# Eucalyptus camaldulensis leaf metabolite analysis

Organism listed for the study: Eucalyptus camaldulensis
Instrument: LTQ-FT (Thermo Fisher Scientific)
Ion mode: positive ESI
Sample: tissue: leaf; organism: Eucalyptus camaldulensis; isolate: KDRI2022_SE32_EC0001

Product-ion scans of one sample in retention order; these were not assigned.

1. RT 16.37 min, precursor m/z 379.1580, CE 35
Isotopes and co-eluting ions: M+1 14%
Mass	norm. int.
217.1166	1.000
310.9633	0.483
309.9876	0.147
218.1591	0.051

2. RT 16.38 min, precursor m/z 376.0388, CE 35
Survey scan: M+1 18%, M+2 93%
Mass	norm. int.
307.9743	1.000

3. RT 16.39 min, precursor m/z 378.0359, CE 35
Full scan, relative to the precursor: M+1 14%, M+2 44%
Mass	norm. int.
309.9842	1.000

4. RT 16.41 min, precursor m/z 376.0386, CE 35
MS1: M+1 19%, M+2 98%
Mass	norm. int.
307.9597	1.000

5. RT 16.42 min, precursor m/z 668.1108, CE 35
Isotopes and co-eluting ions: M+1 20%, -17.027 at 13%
Mass	norm. int.
650.9227	1.000
331.0547	0.572
348.9218	0.300
633.0360	0.190
481.0247	0.151
650.3173	0.149
313.1225	0.052
632.4271	0.042
631.2490	0.041

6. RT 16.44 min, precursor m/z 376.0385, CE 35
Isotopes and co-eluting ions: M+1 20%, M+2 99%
Mass	norm. int.
307.9730	1.000

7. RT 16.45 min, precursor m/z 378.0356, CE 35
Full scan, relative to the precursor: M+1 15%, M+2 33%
Mass	norm. int.
309.9515	1.000

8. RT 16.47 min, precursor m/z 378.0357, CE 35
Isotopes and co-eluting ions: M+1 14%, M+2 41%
Mass	norm. int.
309.9621	1.000

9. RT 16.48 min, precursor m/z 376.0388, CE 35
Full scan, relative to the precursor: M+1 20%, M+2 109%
Mass	norm. int.
307.9377	1.000

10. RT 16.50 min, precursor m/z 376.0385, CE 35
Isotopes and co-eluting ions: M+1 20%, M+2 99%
Mass	norm. int.
307.9870	1.000

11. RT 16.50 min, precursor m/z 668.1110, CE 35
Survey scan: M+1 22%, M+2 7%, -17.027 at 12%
Mass	norm. int.
650.8400	1.000
331.1469	0.465
348.9316	0.245
480.9706	0.130
633.0812	0.125

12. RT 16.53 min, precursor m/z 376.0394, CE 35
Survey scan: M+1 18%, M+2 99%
Mass	norm. int.
307.9874	1.000

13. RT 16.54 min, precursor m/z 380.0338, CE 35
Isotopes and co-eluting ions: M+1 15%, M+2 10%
Mass	norm. int.
311.9689	1.000

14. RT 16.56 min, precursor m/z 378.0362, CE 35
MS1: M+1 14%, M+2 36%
Mass	norm. int.
309.9709	1.000

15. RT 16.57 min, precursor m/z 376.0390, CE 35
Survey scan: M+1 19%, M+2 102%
Mass	norm. int.
307.9588	1.000

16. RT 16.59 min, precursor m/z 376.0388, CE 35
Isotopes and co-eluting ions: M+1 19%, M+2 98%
Mass	norm. int.
307.9587	1.000

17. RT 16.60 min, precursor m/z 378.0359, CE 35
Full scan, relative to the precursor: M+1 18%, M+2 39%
Mass	norm. int.
309.9660	1.000

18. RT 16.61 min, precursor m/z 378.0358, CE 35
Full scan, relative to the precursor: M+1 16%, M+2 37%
Mass	norm. int.
309.9683	1.000

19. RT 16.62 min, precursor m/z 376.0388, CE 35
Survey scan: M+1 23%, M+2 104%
Mass	norm. int.
307.9745	1.000

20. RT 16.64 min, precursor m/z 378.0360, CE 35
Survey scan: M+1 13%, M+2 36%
Mass	norm. int.
309.9706	1.000

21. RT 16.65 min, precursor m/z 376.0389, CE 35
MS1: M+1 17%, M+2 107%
Mass	norm. int.
307.9458	1.000

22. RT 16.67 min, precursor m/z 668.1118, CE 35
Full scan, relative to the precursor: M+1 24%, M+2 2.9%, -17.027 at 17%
Mass	norm. int.
650.8559	1.000
331.1288	0.471
349.0142	0.248
481.0408	0.147
633.0185	0.120

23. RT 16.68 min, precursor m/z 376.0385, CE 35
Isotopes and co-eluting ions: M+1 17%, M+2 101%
Mass	norm. int.
307.9479	1.000

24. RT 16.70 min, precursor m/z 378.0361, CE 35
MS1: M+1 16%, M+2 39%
Mass	norm. int.
309.9477	1.000

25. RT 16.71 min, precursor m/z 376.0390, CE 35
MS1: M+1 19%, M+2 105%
Mass	norm. int.
307.9774	1.000

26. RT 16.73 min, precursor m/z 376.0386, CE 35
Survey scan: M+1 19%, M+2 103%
Mass	norm. int.
307.9427	1.000

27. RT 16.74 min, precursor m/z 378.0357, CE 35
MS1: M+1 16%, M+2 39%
Mass	norm. int.
310.0038	1.000

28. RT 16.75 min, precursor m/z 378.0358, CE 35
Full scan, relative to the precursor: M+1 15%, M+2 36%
Mass	norm. int.
310.0184	1.000

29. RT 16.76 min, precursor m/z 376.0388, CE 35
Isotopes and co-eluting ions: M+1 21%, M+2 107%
Mass	norm. int.
307.9669	1.000

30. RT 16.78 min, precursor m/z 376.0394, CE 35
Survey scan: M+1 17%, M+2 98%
Mass	norm. int.
307.9649	1.000

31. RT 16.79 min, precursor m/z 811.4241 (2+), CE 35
Mass	norm. int.
736.6546	1.000
680.1486	0.477
737.5327	0.161
1164.5564	0.152
788.6426	0.146
666.1536	0.133
722.6934	0.129
1165.5515	0.116
787.8763	0.091
681.0485	0.075
793.2133	0.073
801.7739	0.066
1065.4606	0.065
1221.5364	0.064
1222.5990	0.053
794.0865	0.048
1066.4968	0.044

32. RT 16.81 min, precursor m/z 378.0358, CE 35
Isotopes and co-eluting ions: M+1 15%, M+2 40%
Mass	norm. int.
309.9717	1.000

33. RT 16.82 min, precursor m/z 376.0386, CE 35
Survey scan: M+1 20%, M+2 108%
Mass	norm. int.
307.9569	1.000

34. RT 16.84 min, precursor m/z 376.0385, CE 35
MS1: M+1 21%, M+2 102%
Mass	norm. int.
307.9987	1.000

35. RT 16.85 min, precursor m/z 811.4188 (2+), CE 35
Mass	norm. int.
736.6626	1.000
680.1376	0.502
737.4592	0.218
788.2326	0.180
722.6730	0.140
1164.5546	0.140
1165.6042	0.129
666.1456	0.115
680.9716	0.109
793.1732	0.071
1065.4817	0.065
1066.5135	0.060
802.0778	0.059
1222.5868	0.054
1221.5930	0.052
789.0602	0.051
666.9767	0.045
1166.6003	0.043

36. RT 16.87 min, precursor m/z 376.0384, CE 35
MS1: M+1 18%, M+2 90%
Mass	norm. int.
307.9810	1.000

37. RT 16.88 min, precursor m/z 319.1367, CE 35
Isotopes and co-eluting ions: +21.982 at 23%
Mass	norm. int.
157.1397	1.000
301.0389	0.159
185.0609	0.065
273.1029	0.052

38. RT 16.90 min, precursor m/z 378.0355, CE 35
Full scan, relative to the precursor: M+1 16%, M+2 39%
Mass	norm. int.
309.9798	1.000

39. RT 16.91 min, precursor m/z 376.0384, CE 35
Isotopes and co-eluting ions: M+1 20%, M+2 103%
Mass	norm. int.
308.0088	1.000

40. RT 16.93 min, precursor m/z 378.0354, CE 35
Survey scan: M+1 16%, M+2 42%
Mass	norm. int.
309.9686	1.000

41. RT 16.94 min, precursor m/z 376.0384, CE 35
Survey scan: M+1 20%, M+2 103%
Mass	norm. int.
307.9843	1.000

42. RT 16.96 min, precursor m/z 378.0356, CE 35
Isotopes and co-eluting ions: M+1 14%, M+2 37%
Mass	norm. int.
309.9741	1.000

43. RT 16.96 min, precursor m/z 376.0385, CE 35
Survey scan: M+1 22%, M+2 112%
Mass	norm. int.
307.9799	1.000

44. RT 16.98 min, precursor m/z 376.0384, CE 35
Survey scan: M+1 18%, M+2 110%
Mass	norm. int.
307.9821	1.000

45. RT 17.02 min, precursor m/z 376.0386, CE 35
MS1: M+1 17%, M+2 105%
Mass	norm. int.
307.9581	1.000

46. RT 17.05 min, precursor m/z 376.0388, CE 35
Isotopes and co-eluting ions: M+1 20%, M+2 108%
Mass	norm. int.
307.9717	1.000

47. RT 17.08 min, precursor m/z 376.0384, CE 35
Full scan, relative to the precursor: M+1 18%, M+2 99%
Mass	norm. int.
307.9836	1.000

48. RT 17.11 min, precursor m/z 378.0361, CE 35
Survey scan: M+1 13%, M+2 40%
Mass	norm. int.
309.9793	1.000

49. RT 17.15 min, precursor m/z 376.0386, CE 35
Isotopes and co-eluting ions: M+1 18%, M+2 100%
Mass	norm. int.
307.9846	1.000

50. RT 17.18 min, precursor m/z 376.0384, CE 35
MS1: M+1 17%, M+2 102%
Mass	norm. int.
307.9471	1.000

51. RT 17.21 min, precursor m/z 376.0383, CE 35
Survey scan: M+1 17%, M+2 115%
Mass	norm. int.
307.9966	1.000

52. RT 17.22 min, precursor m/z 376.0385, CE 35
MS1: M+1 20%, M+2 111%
Mass	norm. int.
307.9585	1.000

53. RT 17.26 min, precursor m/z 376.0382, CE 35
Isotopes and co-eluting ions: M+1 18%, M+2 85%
Mass	norm. int.
307.9760	1.000

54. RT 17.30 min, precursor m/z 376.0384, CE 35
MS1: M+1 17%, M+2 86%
Mass	norm. int.
307.9824	1.000

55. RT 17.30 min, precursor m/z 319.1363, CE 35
Mass	norm. int.
157.1375	1.000
301.1644	0.132
185.1263	0.049

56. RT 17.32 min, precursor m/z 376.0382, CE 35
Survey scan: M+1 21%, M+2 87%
Mass	norm. int.
307.9870	1.000

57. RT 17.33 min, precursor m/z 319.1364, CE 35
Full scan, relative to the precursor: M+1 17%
Mass	norm. int.
157.0695	1.000
301.0471	0.092
185.0509	0.090
273.0717	0.046

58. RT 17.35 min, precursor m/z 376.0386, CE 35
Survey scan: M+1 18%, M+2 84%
Mass	norm. int.
307.9830	1.000

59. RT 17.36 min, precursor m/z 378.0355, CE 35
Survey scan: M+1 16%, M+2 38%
Mass	norm. int.
309.9742	1.000

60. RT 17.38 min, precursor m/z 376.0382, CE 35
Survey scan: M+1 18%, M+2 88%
Mass	norm. int.
307.9658	1.000
